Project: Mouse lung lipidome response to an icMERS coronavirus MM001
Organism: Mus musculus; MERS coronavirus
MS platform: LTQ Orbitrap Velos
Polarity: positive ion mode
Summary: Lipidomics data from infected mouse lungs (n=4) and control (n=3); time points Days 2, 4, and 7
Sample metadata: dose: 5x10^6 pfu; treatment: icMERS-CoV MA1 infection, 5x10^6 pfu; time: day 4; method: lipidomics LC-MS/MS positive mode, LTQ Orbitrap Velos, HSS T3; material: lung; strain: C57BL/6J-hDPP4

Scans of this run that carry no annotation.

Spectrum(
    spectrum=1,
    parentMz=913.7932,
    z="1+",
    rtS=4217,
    Mz=[557.662,565.592,575.624,579.720,589.610,590.642,591.703,592.717,593.673,600.684,601.757,613.793,614.732,615.694,616.701,619.688,624.726,625.613,626.697,627.754,631.736,633.627,640.642,657.633,878.674,895.288,896.033,896.925],
    h=[8,5,11,4,10,31,59,46,7,7,8,8,9,9,7,6,7,12,10,7,8,7,8,6,9,16,37,100]
)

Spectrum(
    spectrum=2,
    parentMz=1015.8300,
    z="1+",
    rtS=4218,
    Mz=[547.888,577.734,579.788,589.688,601.772,623.638,627.724,688.559,709.682,733.781,759.927,826.133,826.996,846.716,859.736,892.832,900.186,956.079,958.011,969.980,971.152,974.151,980.234,984.313,986.940,997.339,998.193,999.223],
    h=[9,23,10,9,12,22,16,14,9,45,9,12,10,13,11,9,11,43,12,39,9,10,12,17,37,26,100,30]
)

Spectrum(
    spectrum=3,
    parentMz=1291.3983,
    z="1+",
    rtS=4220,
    Mz=[265.053,281.212,281.980,283.055,295.167,296.183,297.165,355.299,369.125,370.306,371.239,443.155,444.259,517.220,653.885,655.964,667.006,670.043,681.859,683.772,692.820,693.932,709.844,888.467,1029.639,1233.111,1261.123,1274.470],
    h=[10,48,23,18,73,31,26,14,100,47,76,17,7,6,7,12,12,7,9,16,9,12,7,6,9,7,6,24]
)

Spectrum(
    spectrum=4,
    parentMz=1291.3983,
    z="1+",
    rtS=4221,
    Mz=[281.056,282.019,295.059,296.099,341.207,369.166,370.223,443.160,626.782,627.775,638.669,639.392,664.659,666.750,668.768,680.736,683.677,684.775,692.588,694.738,703.514,715.954,862.459,873.730,971.042,1192.140,1273.435,1274.407],
    h=[41,16,55,35,3,100,36,10,3,5,6,4,8,3,7,4,25,7,6,9,3,7,3,4,4,4,22,13]
)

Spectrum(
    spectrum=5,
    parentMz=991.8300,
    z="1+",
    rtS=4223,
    Mz=[355.335,589.820,599.725,601.711,603.614,625.772,641.751,645.901,646.714,659.786,663.737,667.833,669.511,672.615,676.869,705.817,802.057,824.788,883.249,911.041,917.164,919.023,925.131,931.694,946.106,956.893,973.981,974.972],
    h=[12,11,9,21,20,28,13,9,9,9,13,15,29,10,10,14,10,9,9,9,12,12,10,28,20,14,100,37]
)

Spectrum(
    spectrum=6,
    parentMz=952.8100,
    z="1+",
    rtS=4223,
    Mz=[601.604,602.631,603.661,604.652,605.651,606.655,607.670,625.649,626.651,627.628,628.671,629.665,630.687,631.631,649.672,650.671,651.626,652.667,653.661,654.757,655.731,669.640,671.636,918.050,934.201,935.106,935.956],
    h=[4,7,9,10,21,27,11,6,3,5,5,7,4,2,2,3,4,11,13,9,10,2,5,4,2,22,100]
)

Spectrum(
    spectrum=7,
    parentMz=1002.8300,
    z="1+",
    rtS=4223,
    Mz=[625.655,627.651,651.671,652.721,653.722,654.704,655.719,656.712,677.768,678.790,679.744,680.758,681.737,682.700,683.736,701.756,702.724,703.723,704.723,705.754,968.096,985.194,986.002,986.644],
    h=[2,2,5,13,13,10,10,3,2,2,5,16,20,3,3,2,9,12,3,4,6,7,100,3]
)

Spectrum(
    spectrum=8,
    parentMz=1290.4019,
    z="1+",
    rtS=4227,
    Mz=[281.134,295.153,369.041,369.699,443.147,638.732,639.891,655.722,656.733,663.754,666.741,667.699,679.655,680.587,682.769,683.726,684.997,706.682,707.854,713.760,861.058,1133.915,1208.258,1231.170,1254.527,1258.415,1272.447,1273.430],
    h=[28,49,63,8,8,19,9,31,15,9,8,13,11,7,10,100,13,6,4,6,5,4,5,4,7,6,26,12]
)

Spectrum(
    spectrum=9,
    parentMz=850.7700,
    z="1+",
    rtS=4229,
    Mz=[549.702,550.648,551.647,552.659,553.652,575.687,576.681,577.687,578.692,579.670,580.365,603.680,604.715,605.720,816.045,833.206,833.938],
    h=[29,95,100,7,7,18,67,92,65,76,3,5,23,29,2,6,50]
)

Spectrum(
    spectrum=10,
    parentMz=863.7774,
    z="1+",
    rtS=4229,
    Mz=[287.264,313.290,505.678,525.593,533.608,543.612,551.594,562.652,563.698,564.623,565.615,566.584,569.528,575.654,576.610,577.613,578.587,581.726,588.700,589.753,590.726,592.730,603.738,607.555,789.852,828.880,845.811,847.047],
    h=[28,36,8,44,38,33,100,8,14,11,11,10,28,8,13,19,11,9,8,28,18,8,8,27,10,12,64,61]
)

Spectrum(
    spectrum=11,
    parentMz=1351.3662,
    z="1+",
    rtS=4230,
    Mz=[281.077,282.174,283.126,295.201,325.103,327.011,341.074,342.095,343.134,355.199,356.146,357.123,415.160,429.153,430.139,431.192,503.304,504.299,505.240,577.356,578.379,725.820,1023.429,1097.401,1318.938,1319.612,1334.170,1335.573],
    h=[26,8,7,5,13,13,34,12,8,100,34,25,11,81,42,42,39,22,24,8,6,6,6,7,13,9,9,24]
)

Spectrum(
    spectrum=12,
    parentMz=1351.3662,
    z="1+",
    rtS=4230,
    Mz=[281.039,282.104,325.006,326.064,327.104,341.003,342.087,355.087,356.107,369.248,415.140,429.142,430.215,503.116,504.172,577.273,578.323,651.236,651.918,700.732,725.881,727.186,739.881,740.760,1317.779,1318.481,1333.306,1334.423],
    h=[22,6,10,5,8,37,14,91,37,5,5,100,44,42,27,11,6,3,4,3,3,4,3,4,6,10,8,9]
)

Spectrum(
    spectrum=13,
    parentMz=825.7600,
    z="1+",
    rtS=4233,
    Mz=[523.596,524.553,525.562,526.561,549.700,550.593,551.589,552.595,553.608,554.626,577.551,578.616,579.628,580.670,807.890,808.854],
    h=[8,27,42,27,13,53,97,100,42,31,5,23,45,44,10,24]
)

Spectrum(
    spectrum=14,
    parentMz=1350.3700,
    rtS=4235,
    Mz=[281.095,295.030,325.048,326.980,341.100,355.049,355.662,415.125,429.140,503.185,577.285,600.886,651.277,700.849,721.688,722.772,723.788,738.691,742.766,767.772,799.372,882.700,1095.070,1165.128,1314.166,1317.484,1332.355,1333.328],
    h=[24,2,16,8,34,91,7,9,100,59,3,3,6,3,4,2,6,6,4,3,3,3,4,3,5,14,8,4]
)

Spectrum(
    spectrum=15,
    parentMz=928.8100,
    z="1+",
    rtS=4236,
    Mz=[288.283,578.606,579.733,580.760,581.717,603.684,604.670,605.658,606.661,607.653,625.585,626.697,627.678,628.643,629.664,630.755,647.620,653.756,654.651,655.627,673.765,893.946,910.969,911.930],
    h=[2,4,5,4,3,4,14,34,43,22,6,5,12,16,12,4,7,4,6,5,2,5,9,100]
)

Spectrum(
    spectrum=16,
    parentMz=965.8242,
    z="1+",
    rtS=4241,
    Mz=[294.340,383.314,473.553,551.774,575.701,577.681,615.756,618.769,619.756,620.776,642.866,643.882,644.894,645.824,652.822,666.002,677.907,680.774,685.786,700.013,709.656,895.791,908.161,930.929,947.348,948.104,949.046,956.718],
    h=[8,11,11,12,18,21,13,31,37,18,8,25,13,8,17,10,8,10,17,7,18,8,10,22,23,53,100,15]
)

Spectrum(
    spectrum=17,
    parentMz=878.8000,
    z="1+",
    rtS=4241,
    Mz=[575.662,576.643,577.636,578.617,579.618,580.652,581.634,597.629,599.598,601.633,602.659,603.629,604.655,605.625,606.651,607.643,623.590,625.675,843.924,860.899,861.919],
    h=[4,18,49,71,63,44,26,10,6,3,15,44,68,56,13,8,8,2,10,5,100]
)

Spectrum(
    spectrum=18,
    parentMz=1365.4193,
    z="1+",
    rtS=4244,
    Mz=[281.047,282.107,283.089,294.272,295.134,296.194,297.253,355.111,369.101,370.160,371.259,443.184,444.202,517.372,665.531,681.751,718.347,728.152,738.708,739.732,757.802,763.978,813.475,904.703,1111.250,1246.578,1306.215,1348.097],
    h=[25,7,7,5,40,7,3,6,100,25,20,5,3,4,3,6,3,3,6,13,4,3,4,3,4,3,5,7]
)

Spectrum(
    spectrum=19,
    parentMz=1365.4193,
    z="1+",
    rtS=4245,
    Mz=[281.086,282.188,295.120,296.129,355.101,356.191,368.344,369.114,370.144,443.231,444.253,518.337,737.950,738.751,754.807,755.752,779.886,782.817,1093.097,1167.504,1177.367,1204.482,1275.579,1277.489,1306.212,1329.506,1335.597,1347.399],
    h=[24,7,41,16,3,3,5,100,49,8,8,4,3,4,4,3,3,5,4,4,4,2,3,3,4,4,3,19]
)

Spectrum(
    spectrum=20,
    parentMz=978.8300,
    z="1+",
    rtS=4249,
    Mz=[602.776,603.678,604.676,605.699,625.751,626.726,627.721,628.707,629.715,630.718,631.749,653.762,654.714,655.719,656.768,657.739,676.739,677.706,678.734,679.702,680.731,703.693,704.782,705.749,942.971,944.010,961.042,962.026],
    h=[3,5,7,4,2,2,8,15,13,8,6,5,6,7,8,6,2,5,10,9,3,2,11,7,3,5,44,100]
)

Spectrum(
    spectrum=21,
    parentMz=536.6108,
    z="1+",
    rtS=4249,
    Mz=[519.193],
    h=[100]
)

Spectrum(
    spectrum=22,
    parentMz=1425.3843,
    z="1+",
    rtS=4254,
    Mz=[295.231,325.029,326.019,326.987,328.075,341.045,342.059,343.077,355.074,356.081,357.166,369.178,370.264,415.150,417.222,429.115,430.108,431.250,503.187,504.182,505.302,577.278,579.257,1169.516,1171.398,1392.694,1393.572,1408.739],
    h=[4,12,8,14,4,38,12,7,77,30,19,7,3,7,5,100,36,31,55,26,23,6,7,4,4,10,10,8]
)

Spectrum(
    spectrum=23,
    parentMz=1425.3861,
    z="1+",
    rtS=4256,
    Mz=[323.271,325.018,326.043,327.089,341.184,342.190,355.234,356.193,359.120,369.254,415.226,416.199,429.217,430.254,437.650,503.254,504.146,532.612,577.404,582.697,799.529,826.768,1022.275,1170.214,1186.140,1392.194,1408.319,1409.159],
    h=[3,6,5,6,47,6,65,22,4,8,6,3,100,32,5,51,36,5,4,3,4,3,3,7,4,7,18,3]
)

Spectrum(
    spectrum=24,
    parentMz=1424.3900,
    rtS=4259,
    Mz=[325.114,327.126,341.115,355.128,369.291,415.146,429.159,503.239,577.362,651.421,796.870,821.897,824.138,947.555,1006.443,1168.967,1182.916,1231.255,1326.457,1346.159,1391.324,1392.345,1406.267,1407.486],
    h=[14,9,36,84,6,10,100,57,9,6,3,2,3,2,2,4,2,2,3,2,18,2,17,9]
)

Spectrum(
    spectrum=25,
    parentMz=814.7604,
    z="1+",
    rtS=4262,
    Mz=[184.127,185.073,185.923,366.220,379.400,459.464,501.857,502.607,530.621,548.609,558.699,604.898,629.831,660.815,673.839,688.959,726.787,740.866,745.183,754.765,756.328,757.046,772.108,773.081,779.139,783.002,796.988,798.027],
    h=[78,16,4,3,6,3,3,4,4,3,4,3,8,3,5,4,3,3,5,7,7,25,3,6,8,3,100,14]
)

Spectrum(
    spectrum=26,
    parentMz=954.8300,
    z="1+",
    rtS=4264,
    Mz=[576.745,603.725,604.704,605.750,606.754,607.729,608.742,609.720,627.707,630.738,631.751,652.674,653.781,654.752,655.729,656.728,657.738,680.737,681.790,919.971,937.157,938.047],
    h=[2,6,11,10,3,5,5,3,3,2,2,2,7,20,21,4,4,2,4,5,24,100]
)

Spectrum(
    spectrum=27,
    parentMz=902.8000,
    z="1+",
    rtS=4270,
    Mz=[551.642,552.634,553.612,577.643,578.656,579.646,580.658,581.663,600.641,601.662,602.645,603.634,604.662,605.662,606.707,607.667,627.698,628.671,629.646,868.015,885.861],
    h=[3,8,7,3,8,10,7,8,5,14,25,36,11,12,3,2,3,14,16,7,100]
)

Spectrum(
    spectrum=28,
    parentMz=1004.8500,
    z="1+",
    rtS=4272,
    Mz=[627.738,628.818,629.805,653.752,654.750,655.731,656.737,657.740,658.739,659.743,679.802,681.759,682.729,683.742,702.770,703.716,704.779,705.735,707.732,970.041,987.036,988.011,988.794],
    h=[3,2,3,3,7,8,8,14,17,20,5,5,8,9,7,8,2,4,8,6,3,100,3]
)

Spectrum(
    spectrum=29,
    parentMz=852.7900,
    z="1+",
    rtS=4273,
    Mz=[550.634,551.661,552.630,553.631,577.720,578.673,579.613,580.221,835.240,835.922],
    h=[2,14,41,43,25,94,100,5,2,13]
)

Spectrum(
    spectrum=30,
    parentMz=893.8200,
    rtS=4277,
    Mz=[535.671,536.611,537.731,538.613,548.680,551.953,552.734,571.730,572.650,577.696,578.699,589.731,591.733,594.676,602.707,611.645,619.805,620.641,626.790,627.721,637.612,651.259,743.117,835.985,837.822,858.726,875.909,876.929],
    h=[28,18,34,12,18,21,12,37,31,27,12,12,14,30,12,20,12,18,13,13,33,21,18,12,26,13,86,100]
)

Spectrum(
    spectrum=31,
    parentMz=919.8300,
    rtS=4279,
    Mz=[314.282,551.713,573.864,574.691,577.662,597.004,597.820,598.635,600.641,602.527,603.835,619.717,620.642,622.821,634.786,637.781,645.760,663.646,777.741,779.938,788.163,807.833,860.094,863.924,885.109,901.065,902.070,902.945],
    h=[7,12,11,20,51,9,8,11,14,7,14,18,7,8,7,15,7,12,9,9,9,23,15,100,10,9,38,73]
)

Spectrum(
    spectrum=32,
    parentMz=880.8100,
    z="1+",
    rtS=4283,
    Mz=[576.837,577.699,578.683,579.689,580.674,581.675,582.695,583.638,599.654,603.725,604.671,605.711,606.685,607.687,608.785,609.774,625.630,863.012,863.954],
    h=[3,13,42,87,100,71,4,2,11,3,14,39,60,43,5,3,5,5,38]
)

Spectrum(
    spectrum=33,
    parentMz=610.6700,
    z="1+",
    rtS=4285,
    Mz=[282.315,283.319,296.331,297.335,298.338,300.326,301.329,324.363,325.366,338.379,339.381,352.394,353.397,354.401,356.389,357.393,358.396,591.663,592.667,610.677],
    h=[1,1,23,28,5,3,3,1,1,1,1,18,30,8,2,3,1,25,14,100]
)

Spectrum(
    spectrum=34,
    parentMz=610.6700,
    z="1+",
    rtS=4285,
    Mz=[352.685,353.670,592.035,593.000],
    h=[6,9,100,7]
)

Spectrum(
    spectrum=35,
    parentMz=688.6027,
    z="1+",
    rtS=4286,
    Mz=[369.444,628.701,630.689,653.834,670.005,670.864,671.698],
    h=[100,3,3,2,6,23,25]
)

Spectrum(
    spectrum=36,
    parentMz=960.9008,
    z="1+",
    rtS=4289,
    Mz=[611.689,613.695,614.745,615.703,637.716,638.697,639.726,641.771,675.741,677.734,701.793,926.120,943.069,943.975,944.852],
    h=[17,12,5,7,4,4,34,3,5,7,4,6,6,100,2]
)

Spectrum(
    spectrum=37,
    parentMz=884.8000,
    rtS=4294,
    Mz=[527.675,535.623,537.632,538.637,539.622,561.622,563.671,585.626,587.594,599.666,600.651,601.713,602.629,604.745,610.745,611.718,625.655,626.694,627.635,628.727,866.036,867.013,867.907],
    h=[3,5,8,24,17,9,5,2,7,7,11,15,16,3,3,4,7,21,24,6,8,27,100]
)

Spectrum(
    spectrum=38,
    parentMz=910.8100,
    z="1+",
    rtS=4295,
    Mz=[287.298,561.654,563.690,564.664,565.661,578.757,579.759,580.702,587.736,589.720,606.745,611.793,623.592,624.635,625.777,626.713,627.708,628.769,629.731,651.621,652.756,653.720,654.735,797.735,798.937,892.144,893.014,893.934],
    h=[4,5,20,45,43,4,5,6,5,3,5,7,6,7,18,23,16,14,6,5,10,17,6,4,4,7,24,100]
)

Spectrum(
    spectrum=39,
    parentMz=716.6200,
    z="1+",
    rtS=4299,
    Mz=[369.420,370.372,371.398,575.580,698.955,699.698],
    h=[45,100,63,3,10,38]
)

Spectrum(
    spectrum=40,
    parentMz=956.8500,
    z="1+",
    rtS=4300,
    Mz=[577.639,578.622,579.614,600.624,601.632,602.717,603.697,604.668,628.660,629.666,631.692,632.756,633.777,654.673,655.704,656.689,657.709,658.704,659.733,681.716,682.725,683.740,920.960,921.986,938.347,939.036,939.957,940.747],
    h=[3,6,4,3,3,4,3,4,3,3,3,4,3,3,8,18,18,8,6,3,8,7,3,7,2,37,100,3]
)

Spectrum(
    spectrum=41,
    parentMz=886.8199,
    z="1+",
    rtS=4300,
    Mz=[527.686,528.597,545.675,546.677,556.616,565.644,579.729,580.718,587.780,589.655,599.689,600.876,601.700,602.686,603.681,604.707,605.695,606.766,618.669,629.748,630.716,868.150,868.999,869.941],
    h=[8,10,5,7,2,4,3,5,3,4,3,2,59,100,19,35,4,6,4,6,12,5,49,20]
)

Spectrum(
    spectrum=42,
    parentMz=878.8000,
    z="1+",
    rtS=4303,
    Mz=[575.649,576.711,577.708,578.687,579.690,580.679,581.684,603.698,604.704,605.680,606.717,607.678,843.946,861.177,861.991],
    h=[7,19,50,92,100,18,16,15,57,76,4,5,2,3,32]
)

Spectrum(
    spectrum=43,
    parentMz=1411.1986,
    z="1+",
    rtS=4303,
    Mz=[482.776,489.751,536.857,760.566,763.929,776.877,782.640,787.948,801.878,808.026,809.802,811.020,824.752,834.328,848.216,1027.958,1044.115,1130.229,1256.498,1296.238,1298.221,1342.328,1351.900,1368.401,1371.626,1380.948,1394.562,1395.335],
    h=[32,9,23,25,44,62,23,52,16,56,42,32,100,21,16,42,50,41,24,15,28,64,9,30,38,55,68,70]
)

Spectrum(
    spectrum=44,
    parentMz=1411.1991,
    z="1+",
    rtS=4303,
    Mz=[387.427,576.329,737.727,760.966,764.939,782.944,783.793,784.663,786.771,798.844,799.874,800.811,809.953,824.167,864.693,909.248,911.196,981.248,999.369,1073.715,1111.915,1301.494,1309.377,1351.825,1368.088,1369.402,1393.442,1394.145],
    h=[15,14,21,25,25,38,49,28,39,16,15,38,15,23,18,14,26,12,13,34,28,16,19,30,14,20,100,29]
)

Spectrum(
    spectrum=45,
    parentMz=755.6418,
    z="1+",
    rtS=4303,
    Mz=[608.888,609.837,610.822,611.729,624.857,697.856,737.878,738.886],
    h=[7,52,100,4,5,4,24,12]
)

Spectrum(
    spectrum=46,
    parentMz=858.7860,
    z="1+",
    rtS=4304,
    Mz=[528.647,537.609,545.633,546.553,573.573,575.699,576.675,577.698,585.642,599.707,601.633,602.625,802.899,823.879,826.960,840.118,841.029,841.896],
    h=[3,57,3,3,3,12,3,5,13,5,100,17,3,3,2,7,26,67]
)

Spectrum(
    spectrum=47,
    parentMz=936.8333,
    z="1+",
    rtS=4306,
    Mz=[587.642,589.666,590.761,591.689,607.749,615.733,637.680,639.763,651.650,652.658,653.662,919.901,920.506],
    h=[15,19,4,5,2,2,8,7,7,3,4,100,3]
)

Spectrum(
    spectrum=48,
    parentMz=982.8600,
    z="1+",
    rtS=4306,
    Mz=[603.677,604.686,605.683,631.750,632.729,633.752,654.710,655.698,658.808,680.779,681.754,682.757,683.765,684.767,685.716,708.767,947.043,948.020,965.010,966.027],
    h=[7,11,7,3,5,3,5,3,3,4,10,24,17,7,5,3,3,4,76,100]
)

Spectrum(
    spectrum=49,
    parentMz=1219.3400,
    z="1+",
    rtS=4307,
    Mz=[296.331,353.397,608.670,609.673,610.676,611.680],
    h=[2,2,32,100,98,33]
)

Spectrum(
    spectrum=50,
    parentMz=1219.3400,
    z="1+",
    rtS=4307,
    Mz=[608.851,609.851,610.808,611.779],
    h=[34,100,97,34]
)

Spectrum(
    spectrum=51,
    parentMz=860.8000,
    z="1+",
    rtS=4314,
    Mz=[539.722,561.656,563.678,575.582,576.678,577.651,578.646,587.630,589.664,601.766,602.972,603.694,604.668,801.033,826.018,842.943,843.925],
    h=[2,17,30,9,3,7,10,45,6,5,4,11,14,2,5,23,100]
)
